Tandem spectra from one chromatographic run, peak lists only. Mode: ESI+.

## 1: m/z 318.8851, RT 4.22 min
318.883 22
304.146 14
304.057 22
302.060 27
295.871 22
295.022 25
294.872 28
293.897 15
278.235 28
277.859 39
276.000 27
274.862 41
272.858 100
259.880 24
255.848 22
255.248 31
254.852 50
253.055 25
233.042 50
223.110 42
213.863 40
212.879 35
204.943 29
201.154 43
199.007 40
194.994 46
192.841 21
175.148 35
174.967 29
151.110 35
150.928 7
135.855 41
131.934 18
99.077 22
97.973 35
85.063 26

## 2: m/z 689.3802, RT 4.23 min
658.370 24
657.448 23
657.368 53
626.336 22
625.323 72
611.298 22
597.308 39
593.294 38
537.743 26
529.252 29
513.307 26
501.986 22
465.526 23
445.202 24
441.024 30
427.406 28
372.061 23
359.204 67
313.171 28
295.988 27
283.156 57
267.131 36
263.314 33
253.141 57
241.120 23
237.113 31
208.092 41
207.099 100
207.072 23
196.100 30
195.097 41
185.024 24
178.088 24
177.082 42
163.075 50
156.998 26

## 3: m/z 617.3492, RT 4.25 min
586.864 11
586.326 33
585.321 96
585.270 11
549.658 13
547.056 13
541.016 10
485.161 9
459.223 9
429.821 9
384.688 10
377.210 16
360.203 14
359.225 29
359.207 38
359.115 12
336.757 10
329.155 13
316.182 9
315.180 33
302.165 15
283.148 62
271.151 48
256.872 10
243.029 11
239.125 9
223.133 10
208.104 10
207.097 53
196.104 18
195.097 100
178.091 12
177.089 57
166.069 14
165.093 32
164.077 12

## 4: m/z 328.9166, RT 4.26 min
328.918 19
327.217 17
320.790 20
307.844 32
307.204 77
305.904 33
305.023 18
287.884 31
286.046 33
282.881 100
282.795 11
271.220 21
268.881 30
265.832 16
264.875 36
258.856 29
257.186 18
249.906 51
246.862 63
246.826 28
246.777 21
239.113 18
226.988 23
207.100 17
204.100 25
202.874 26
201.860 17
200.871 31
190.869 28
185.090 25
171.100 16
161.098 22
133.967 27
128.983 14
109.067 26
85.064 24

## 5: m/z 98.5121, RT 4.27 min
96.012 21
90.947 18
90.006 41
87.003 100
82.998 26

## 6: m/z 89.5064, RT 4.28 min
87.058 10
87.004 100
82.996 22
78.002 13

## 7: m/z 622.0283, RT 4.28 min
622.033 100
584.043 2
576.656 2
562.074 2
560.748 2
558.020 4
557.914 2
543.960 2
540.199 2
540.002 16
504.777 2
495.998 2
494.004 3
477.993 2
453.800 2
423.180 2
415.974 2
411.990 3
393.979 6
390.987 2
389.766 4
367.222 2
336.937 2
333.936 2
321.016 2
308.946 3
301.021 2
290.923 3
270.921 3
269.932 3
267.940 3
252.948 2
250.930 3
248.912 2
228.924 2
228.008 3

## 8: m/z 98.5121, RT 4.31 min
96.008 14
91.005 23
90.008 23
88.934 5
87.006 100
86.005 25
77.998 52

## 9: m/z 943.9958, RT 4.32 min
943.994 100
922.164 9
899.885 5
894.743 9
883.504 7
859.705 3
832.928 8
808.526 8
799.880 11
789.990 5
680.878 9
612.802 3
608.695 12
536.990 10
471.059 11
464.889 9
371.994 9
364.795 8
355.108 8
337.071 8
331.136 7
233.027 10
226.954 6

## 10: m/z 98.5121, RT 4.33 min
96.011 21
87.005 100
86.006 22
84.945 16
83.076 7
82.999 20
81.934 25
78.000 48

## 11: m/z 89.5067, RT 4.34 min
88.005 27
87.005 100
86.006 9
83.999 43
82.995 5
77.996 45

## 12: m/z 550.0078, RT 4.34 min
550.006 14
539.500 6
539.013 5
538.506 29
537.502 5
528.995 6
527.998 15
527.493 17
526.991 100
526.930 4
525.999 15
515.479 6
508.979 7
501.350 5
486.422 8
482.998 7
453.948 8
431.518 6
414.811 6
406.901 5
396.759 6
338.042 6
321.922 8
312.732 4
294.916 6
274.807 5
248.904 4
245.934 5
236.961 5
225.927 5
186.954 5
174.899 5
133.969 11
115.960 40
113.967 4
95.010 5

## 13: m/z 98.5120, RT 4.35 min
96.000 11
87.003 100
82.998 6
81.071 12
77.999 42

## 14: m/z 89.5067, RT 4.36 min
87.505 6
87.005 100
82.997 25

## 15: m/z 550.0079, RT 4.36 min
540.499 5
539.500 8
539.010 15
538.496 18
529.490 5
527.999 12
527.499 25
526.994 100
525.984 8
516.996 6
509.980 6
508.991 8
507.990 5
496.482 7
485.722 5
471.494 6
418.083 5
415.913 5
413.952 6
384.098 7
378.848 5
361.961 5
344.800 6
342.918 7
311.955 5
297.939 5
279.866 6
263.159 5
237.960 6
229.923 6
228.905 6
136.034 6
133.967 13
117.954 8
115.958 17
113.964 11

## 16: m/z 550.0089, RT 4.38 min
547.300 6
545.940 6
539.508 13
538.998 15
538.502 31
537.395 6
536.067 8
528.997 9
528.870 7
527.996 13
527.496 38
526.996 100
526.503 8
525.996 11
509.318 8
508.447 10
496.464 6
470.998 10
470.044 7
458.688 11
440.977 7
433.940 9
431.957 11
395.785 8
393.859 8
361.790 10
301.930 7
289.022 6
204.915 9
184.071 6
156.986 13
155.007 7
136.119 7
133.968 11
115.958 54
113.966 18

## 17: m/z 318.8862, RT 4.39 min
317.161 22
312.040 21
303.269 12
298.152 18
295.867 80
295.000 15
293.879 15
283.193 13
280.058 21
279.895 20
272.855 34
259.056 22
254.844 23
253.186 17
252.855 21
243.118 13
238.833 18
236.836 100
231.030 18
225.890 20
221.864 18
212.037 15
203.054 18
199.047 21
195.088 7
193.066 18
191.835 18
190.108 24
180.845 21
164.830 23
162.834 13
100.939 8
89.058 28

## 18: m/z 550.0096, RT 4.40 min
550.006 7
548.256 5
540.023 5
539.502 5
539.008 6
538.497 31
529.503 6
528.997 6
528.499 14
527.988 12
527.490 27
526.992 100
526.011 7
525.946 6
515.481 5
487.303 5
453.944 6
450.890 6
372.790 6
320.916 6
319.928 5
317.975 6
299.261 5
291.937 5
267.987 7
256.965 5
248.918 10
245.935 5
238.958 5
229.921 11
225.932 6
206.975 6
191.000 6
133.969 11
115.958 40
113.964 5

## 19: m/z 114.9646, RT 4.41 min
114.961 100
106.955 33
100.943 35
90.945 50
86.944 47

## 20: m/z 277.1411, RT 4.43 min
277.138 100
262.975 4
255.116 11
237.043 3
224.928 9
213.143 5
210.981 7
207.179 2
193.034 8
185.076 6
183.173 11
182.986 10
180.020 5
175.967 5
163.046 9
149.022 7
99.118 7

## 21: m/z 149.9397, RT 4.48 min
149.941 100
108.963 27
107.932 41
90.948 51

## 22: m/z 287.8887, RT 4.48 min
286.108 57
283.889 54
282.884 39
269.104 50
268.104 59
264.872 100
261.066 42
259.176 45
253.145 35
251.122 45
246.866 89
246.059 42
226.894 41
223.123 33
208.873 33
206.145 38
190.882 45
187.018 36
184.046 94
172.860 29
168.017 47
167.010 89
165.108 36
151.113 82
145.101 47
122.013 32
120.079 11
104.061 49
104.046 27

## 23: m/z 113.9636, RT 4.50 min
113.963 100
97.067 7
90.948 22

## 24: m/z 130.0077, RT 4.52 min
130.006 100
125.978 24
124.967 16
119.020 37
115.947 26
115.004 9
114.972 23
113.960 11
110.023 27
110.006 27
88.907 13

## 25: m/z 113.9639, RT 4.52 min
113.964 100
102.008 2
90.946 2

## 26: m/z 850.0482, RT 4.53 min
850.044 62
809.041 12
808.004 100
807.905 15
792.007 10
761.974 11
752.915 12
748.680 10
694.000 14
679.444 14
675.982 15
668.671 11
661.631 11
656.010 16
633.777 12
629.944 18
583.955 15
563.965 12
554.615 11
552.044 13
476.160 11
431.950 13
408.730 14
406.838 10
340.981 10
318.795 11
305.901 22
278.977 14
243.895 12
234.087 15
226.998 14
218.864 20
214.233 11
209.826 10
200.866 21
195.043 11

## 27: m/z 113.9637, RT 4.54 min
113.964 100
108.956 2
102.013 4
100.949 4
90.948 13
83.061 3

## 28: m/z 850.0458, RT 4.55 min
850.058 16
810.007 7
809.010 11
808.106 7
808.003 100
807.940 8
765.755 5
735.907 5
713.130 6
655.995 5
577.611 7
563.959 7
556.257 7
552.025 11
544.886 6
523.962 6
505.025 6
487.819 7
482.867 5
481.955 7
447.423 6
439.998 6
436.994 5
431.944 6
394.442 7
381.928 6
357.945 6
356.988 6
355.847 5
342.008 8
338.912 5
337.915 5
318.086 7
307.977 5
245.934 5
135.119 7

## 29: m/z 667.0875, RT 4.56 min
663.893 8
641.863 8
634.619 10
624.038 6
623.032 15
622.034 100
621.963 7
607.695 9
606.053 9
604.063 5
602.029 5
579.072 6
558.016 8
547.031 6
545.355 7
540.008 9
537.669 6
511.822 10
498.739 6
484.890 11
459.020 6
453.210 8
414.716 7
383.177 5
382.882 5
381.016 5
365.037 7
362.927 7
351.954 7
335.218 8
333.967 8
333.076 6
274.934 6
271.924 8
259.018 10
230.890 8

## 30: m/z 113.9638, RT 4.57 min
113.963 100
104.015 4
94.003 5
90.949 5

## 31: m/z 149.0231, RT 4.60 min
149.021 100
141.967 18
139.981 14
132.003 8
129.951 20
103.987 15
88.906 22

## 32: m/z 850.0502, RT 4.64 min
830.215 9
826.513 5
813.338 6
810.004 6
808.998 26
808.005 100
807.562 10
806.285 12
805.144 7
791.433 5
774.665 7
725.423 13
676.006 5
660.484 13
634.934 9
529.038 6
482.023 9
480.576 12
475.000 8
460.978 8
451.979 11
423.976 8
359.946 9
359.017 6
357.957 10
341.044 11
336.920 11
319.105 6
310.874 10
300.815 6
299.946 5
289.925 6
245.938 6
233.909 8
227.927 8
216.942 13

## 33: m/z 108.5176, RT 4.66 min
99.953 40
96.997 47
93.959 27
87.002 100
82.997 26

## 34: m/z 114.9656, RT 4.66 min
114.963 100
105.933 68
103.935 65
87.038 82

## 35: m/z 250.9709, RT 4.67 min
248.017 24
245.969 56
229.087 14
227.959 100
227.906 21
224.092 34
210.237 8
210.023 46
209.940 33
209.251 14
204.998 14
204.125 48
172.953 25
145.122 5
115.978 30
115.961 79

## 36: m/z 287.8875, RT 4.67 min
286.258 22
286.054 45
282.894 24
276.162 37
269.089 22
268.274 21
266.861 5
264.874 100
264.073 16
264.004 13
261.063 27
243.088 25
239.122 43
236.881 24
226.897 11
208.885 24
202.881 27
192.911 23
190.869 48
171.012 33
167.016 33
141.127 36
129.995 32
121.113 4
121.015 32
121.001 25
116.068 32

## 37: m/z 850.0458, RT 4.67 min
825.883 9
814.377 8
809.020 17
808.980 9
808.005 100
794.399 16
768.858 11
766.668 23
762.275 12
761.007 14
758.594 16
757.491 12
695.984 13
693.977 18
689.411 13
682.884 10
655.959 9
605.256 10
597.615 13
587.576 13
583.985 9
563.003 9
451.957 13
449.969 11
448.536 10
436.945 12
391.925 13
381.864 11
367.168 11
331.276 14
318.179 11
300.929 12
288.003 16
246.860 14
242.954 12
212.909 17

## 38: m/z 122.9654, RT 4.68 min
122.962 15
113.964 100
99.941 12
98.954 11
90.950 11
89.939 13
81.935 12

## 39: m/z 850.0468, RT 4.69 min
850.054 42
828.652 8
810.018 12
809.004 37
808.008 100
800.367 13
791.699 9
776.678 9
676.988 11
675.985 21
638.559 8
574.567 8
563.960 18
543.978 15
543.960 11
501.680 13
478.138 8
440.763 8
414.205 8
398.120 13
392.890 7
391.956 7
359.287 17
351.179 8
319.933 9
297.875 10
290.918 13
248.900 7
245.867 7
226.102 8
212.918 8
210.975 11
210.119 15
204.874 10
203.033 9
184.073 9

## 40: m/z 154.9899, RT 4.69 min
120.950 28
114.102 3
113.962 100

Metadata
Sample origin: Homo sapiens
Instrument: maXis
Preparation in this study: Saliva extracted with methanol-water (4:1); reverse-phase C18 LC-MS/MS, positive electrospray ionisation, maXis QTOF; features processed with MZmine2 and GNPS.
Method: C18 reverse phase, ESI positive, maXis
Extract: methanol-water (4:1)
Clinical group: severe dental caries
Dentition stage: Primary
Material: saliva
Study: Children Saliva
MassIVE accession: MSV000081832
